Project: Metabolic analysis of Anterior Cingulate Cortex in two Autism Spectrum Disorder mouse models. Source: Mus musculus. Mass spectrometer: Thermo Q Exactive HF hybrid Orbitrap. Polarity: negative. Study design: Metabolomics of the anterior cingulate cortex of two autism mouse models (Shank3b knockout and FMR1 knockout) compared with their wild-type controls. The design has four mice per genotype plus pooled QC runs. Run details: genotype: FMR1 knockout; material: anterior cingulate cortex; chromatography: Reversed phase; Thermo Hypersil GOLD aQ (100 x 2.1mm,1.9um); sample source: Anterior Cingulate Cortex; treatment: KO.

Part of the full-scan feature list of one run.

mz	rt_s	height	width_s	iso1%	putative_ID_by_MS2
385.236	876	6.1e6	5	25
302.289	876	3.4e6	4	-
717.426	876	2.1e6	5	-
724.415	876	1.9e6	6	58
822.567	876	1.4e6	5	-
929.624	876	1.3e6	5	-
303.233	877	4.5e9	5	22	C20H32O2 [M-H]-
625.434	877	1.1e8	5	48
607.475	877	4.8e7	3	46
629.457	877	1.3e7	4	47
639.450	877	1.2e7	5	44
409.258	877	1.0e7	5	25
403.159	877	9.1e6	3	27
425.259	877	9.0e6	5	21
408.262	877	6.2e6	5	-
259.243	877	6.2e6	5	19
968.635	877	2.9e6	5	88
479.196	877	2.4e6	5	-
967.634	877	1.7e6	4	-
437.251	877	1.6e6	3	-
285.224	877	1.3e6	5	-
305.079	877	4.8e6	5	-
301.403	877	4.8e6	5	-
302.293	877	2.6e6	4	-
723.417	877	1.8e6	5	-
683.457	877	1.7e6	6	50
930.626	877	1.5e6	4	42
669.442	878	5.1e6	5	51
304.839	878	3.7e6	5	-
301.639	878	3.6e6	5	-
851.646	878	2.6e6	5	81
668.444	878	1.8e6	5	-
597.306	878	8.6e6	4	39	LPI 18:1, C27H51O12P [M-H]-
388.254	878	6.0e6	5	21
299.259	878	4.1e6	4	-
798.568	878	3.5e6	3	58
583.474	878	1.6e6	3	-
605.457	879	1.9e6	3	40
279.233	879	8.6e8	3	20
385.258	879	2.5e6	3	-
601.434	880	3.1e7	4	47
469.285	880	4.9e6	4	28
615.450	880	3.5e6	3	42
361.237	880	2.6e6	4	23
774.568	880	1.8e6	2	-
645.441	880	1.3e6	3	46
522.285	880	8.6e6	6	29	LPS 18:1, C24H46NO9P [M-H]-
301.218	880	1.4e6	4	-
509.290	881	9.1e6	4	26
305.249	881	7.9e6	4	23
379.216	881	3.7e6	7	25
413.186	881	3.5e6	27	-
365.200	881	3.2e6	7	20
513.311	881	2.8e6	4	24
393.232	881	2.0e6	13	-
419.228	881	1.4e6	10	21
502.295	881	1.4e6	6	33	LPE 20:3, C25H46NO7P [M-H]-
381.214	882	1.6e8	7	24
321.193	882	4.2e7	7	17
335.209	882	1.9e7	10	19
452.279	882	1.7e7	5	24
100.934	882	3.9e6	66	-
421.119	882	3.2e6	8	31
489.279	882	2.6e6	5	27
123.012	882	2.3e6	8	-	C3H7O3S-
461.292	882	1.8e6	5	40
427.202	882	1.8e6	9	27
113.927	882	1.5e6	13	-
526.295	882	1.4e6	5	32	LPE 22:5, C27H46NO7P [M-H]-
115.921	883	3.6e7	143	-
572.301	883	2.5e6	5	34	C28H47NO9P-
589.434	883	1.7e6	4	49
267.234	884	5.0e7	6	16
278.249	884	3.6e6	7	-
670.396	884	2.2e6	6	31
200.859	884	1.6e6	7	-
651.450	884	1.4e6	4	53
329.249	885	5.4e7	6	24	C22H33O2-
321.210	885	1.0e7	5	17
684.411	885	2.0e6	6	-	C32H63NO12P-
473.284	886	1.0e7	6	32	C28H42O4P-
580.363	887	6.3e6	5	31	C28H55NO9P-
570.342	887	2.2e6	5	27
554.347	888	9.4e7	5	30
480.311	888	6.9e6	5	27
409.236	888	3.9e6	5	21
540.332	888	2.0e6	4	27
299.260	889	3.1e6	4	-
626.279	889	1.3e6	5	39
750.568	889	2.5e7	5	45
478.295	890	2.0e7	4	22	LPE 18:1, C23H46NO7P [M-H]-
543.464	890	2.4e6	7	-
800.583	890	1.8e6	4	55
305.249	890	1.8e8	5	22
317.251	890	8.6e6	6	20
361.258	890	6.7e6	6	-
577.434	890	4.8e6	7	36
803.647	890	3.1e6	6	54
253.816	890	2.4e6	4	-
649.474	890	1.4e6	6	63
544.466	890	1.4e6	5	-
554.516	890	1.3e6	3	34
255.233	891	3.2e9	6	17
591.449	891	2.2e7	6	41
511.474	891	1.5e7	4	36
337.237	891	6.5e6	7	23
431.196	891	2.2e6	8	-
432.194	891	1.9e6	8	-
628.414	891	1.4e6	6	66
881.623	891	1.4e6	5	69
254.003	891	2.9e6	2	-
256.472	891	2.8e6	2	-
316.255	891	2.1e6	6	-
824.635	891	1.9e6	4	74
533.456	892	6.2e6	5	41	C32H62NaO4-
360.261	892	3.0e6	6	-
256.661	892	2.8e6	4	-
528.311	892	7.4e6	5	24
258.241	892	2.7e6	6	-
355.159	892	1.4e6	5	-
256.257	892	1.3e6	7	-
776.583	893	4.2e6	3	45
293.249	893	1.3e6	4	-
580.363	895	4.3e7	5	31
436.284	895	3.4e6	4	25	C21H43NO6P-
506.326	895	2.6e6	5	25
435.253	895	1.9e6	4	-
355.265	896	1.1e7	4	28
918.986	896	1.4e6	8	-
802.599	896	9.4e6	5	52
917.481	896	5.4e6	35	-
386.277	896	2.7e6	4	-
569.480	896	2.3e6	4	34
387.273	897	6.4e6	5	21
363.253	897	5.7e6	7	25
829.662	897	2.3e6	6	84
457.212	897	1.6e6	6	-
729.385	897	1.6e6	5	38
384.312	897	1.4e6	5	-
281.249	898	2.9e9	5	20
617.465	898	2.3e7	4	45
343.267	898	4.5e6	4	20
279.619	898	2.7e6	4	-
603.450	898	2.4e6	6	38
458.210	898	1.9e6	6	38
282.891	898	1.9e6	5	-
282.901	898	1.5e6	6	-
675.489	898	1.3e6	4	47
395.230	898	2.3e7	25	24
563.505	898	1.7e7	4	44
585.488	898	6.9e6	5	41	C36H66NaO4-
282.895	898	2.8e6	7	-
279.827	899	3.3e6	4	-
282.682	899	2.8e6	4	-
279.612	899	2.0e6	5	-
335.257	899	1.3e6	8	-
389.292	899	4.8e6	5	21
365.237	899	4.2e6	6	20
640.349	899	3.8e6	6	30
901.682	899	1.6e6	5	-
381.175	900	2.1e7	3	25
429.196	900	9.2e6	4	27
455.193	900	6.9e6	4	32
415.266	900	6.4e6	3	20
414.269	900	5.1e6	3	-
611.527	900	2.3e6	4	40
454.196	900	1.9e6	4	-
902.682	900	1.8e6	5	74
907.639	900	1.5e6	7	-
379.180	900	1.3e6	3	-
599.322	900	2.3e7	5	31	LPI 18:0, C27H53O12P [M-H]-
281.158	900	8.1e6	2	-
443.281	900	4.3e6	4	29
442.285	900	3.6e6	4	-
435.134	900	2.2e6	5	33
331.265	901	2.4e8	4	24
218.032	901	2.1e7	5	-
217.035	901	1.0e7	5	-
160.936	901	6.7e6	9	-
459.295	901	4.5e6	6	36
134.895	901	3.7e6	8	-
261.042	901	3.5e6	7	-
390.269	901	3.0e6	4	25
232.047	901	2.8e6	6	-
244.955	901	2.5e6	5	-	C5H5BrF3N2O-
153.016	901	2.4e6	7	-
233.043	901	2.3e6	6	-
142.925	901	2.3e6	9	-
231.051	901	1.8e6	4	-
464.286	901	1.7e6	4	-
380.191	901	1.6e6	5	17
635.504	901	1.6e6	4	53
219.028	902	1.6e7	5	-
116.929	902	1.4e7	8	-
262.039	902	5.5e6	7	-
220.027	902	4.2e6	7	8
216.854	902	4.1e6	6	-
462.301	902	4.0e6	4	24	C23H46NO6P [M-H]-
263.035	902	3.5e6	7	-
221.024	902	2.9e6	7	-
216.039	902	2.4e6	6	-
243.958	902	2.0e6	5	-
465.282	902	2.0e6	4	27
152.020	902	1.9e6	7	-
230.939	902	1.7e6	5	-
159.940	902	1.7e6	9	-
306.046	902	1.5e6	7	-
117.929	902	1.5e6	9	-
340.287	902	1.3e6	5	16
118.925	902	1.3e6	9	-
280.265	902	1.3e7	7	-
524.301	902	9.2e6	7	28	LPS 18:0, C24H48NO9P [M-H]-
409.264	903	6.5e6	5	21
200.859	903	2.2e6	9	-
269.249	906	2.5e7	6	17
917.983	907	5.4e6	36	60
307.265	908	4.6e7	6	22
596.359	909	1.4e6	8	30
342.248	910	3.4e6	7	22
480.311	911	2.0e7	6	27
357.281	912	3.4e6	7	24
295.265	914	9.2e6	7	19
343.141	915	2.3e6	9	25
243.215	917	2.2e6	15	16
582.379	918	1.9e7	5	32	LPC 18:0, C26H54NO7P [M+CH3COO]-
333.281	918	5.1e6	7	25
437.268	918	1.3e6	5	21
806.630	919	2.3e6	5	47
283.293	919	2.1e6	7	20
571.495	920	1.3e6	7	34
283.264	921	1.0e9	7	20
389.289	921	4.4e6	6	20
365.268	921	2.9e6	8	22
589.519	921	2.3e6	5	40	C36H70NaO4-
284.355	921	1.9e6	6	-
337.274	921	1.7e6	8	16
345.282	922	3.4e6	7	21
567.537	922	3.1e6	5	40
831.678	922	2.6e6	6	63
388.293	922	2.0e6	7	-
619.481	922	1.5e6	6	48
790.541	923	4.6e6	11	51	C45H78NO8P [M-H]-
464.316	923	1.7e6	5	26
443.248	925	1.3e6	5	-
547.405	925	1.7e6	20	43
607.427	926	1.1e7	15	45
624.559	926	1.4e6	8	42
359.296	927	5.8e6	6	27
309.280	928	9.9e7	7	22
417.323	929	4.9e6	6	24
453.254	929	2.4e6	21	31
308.297	931	5.8e6	6	19
335.296	937	1.3e6	6	27
857.521	939	2.8e6	14	48
766.542	945	3.8e6	8	49
883.537	953	2.3e6	18	51	PI 38:5, C47H81O13P [M-H]-
311.296	954	5.4e6	7	22
337.312	961	8.6e6	7	24
792.579	961	5.2e6	14	47
685.404	961	3.7e6	64	52
625.383	961	2.8e6	64	48
820.608	961	2.5e6	31	49	PC 34:0, C42H84NO8P [M+CH3COO]-
336.328	964	2.3e6	5	21
762.509	968	1.8e7	6	47	PE 38:6, C43H74NO8P [M-H]-
774.547	972	2.5e6	9	50
818.594	975	1.2e7	14	49
834.588	975	1.4e6	21	50
846.625	979	3.5e6	17	-	PC 36:1, C44H86NO8P [M+CH3COO]-
123.012	979	1.3e6	96	-	C3H7O3S-
738.510	980	4.3e6	7	45
788.525	981	3.9e6	7	49	PE 40:7, C45H76NO8P [M-H]-
847.629	982	1.8e6	17	29
622.543	983	8.1e6	7	42	C38H72NO5-
562.522	983	5.5e6	7	42	C36H68NO3-
865.506	983	2.3e6	9	57
868.611	983	1.4e6	12	55	PC 38:4, C46H84NO8P [M+CH3COO]-
339.328	989	1.4e6	10	24
864.578	991	1.6e7	9	55	PC 38:6, C46H80NO8P [M+CH3COO]-
880.574	991	1.8e6	9	51
764.523	994	2.9e6	7	50	PE 38:5, C43H76NO8P [M-H]-
834.531	996	1.1e7	26	53	PS 40:6, C46H78NO10P [M-H]-
916.474	996	2.3e6	25	102
885.553	998	3.9e6	27	53	PI 38:4, C47H83O13P [M-H]-
746.515	999	9.7e6	8	58
917.982	1000	1.8e6	16	22
790.563	1003	3.4e6	11	48
890.594	1005	1.7e6	10	54	PC 40:7, C48H82NO8P [M+CH3COO]-
840.578	1007	6.8e6	9	50
141.017	1016	4.6e6	12	-
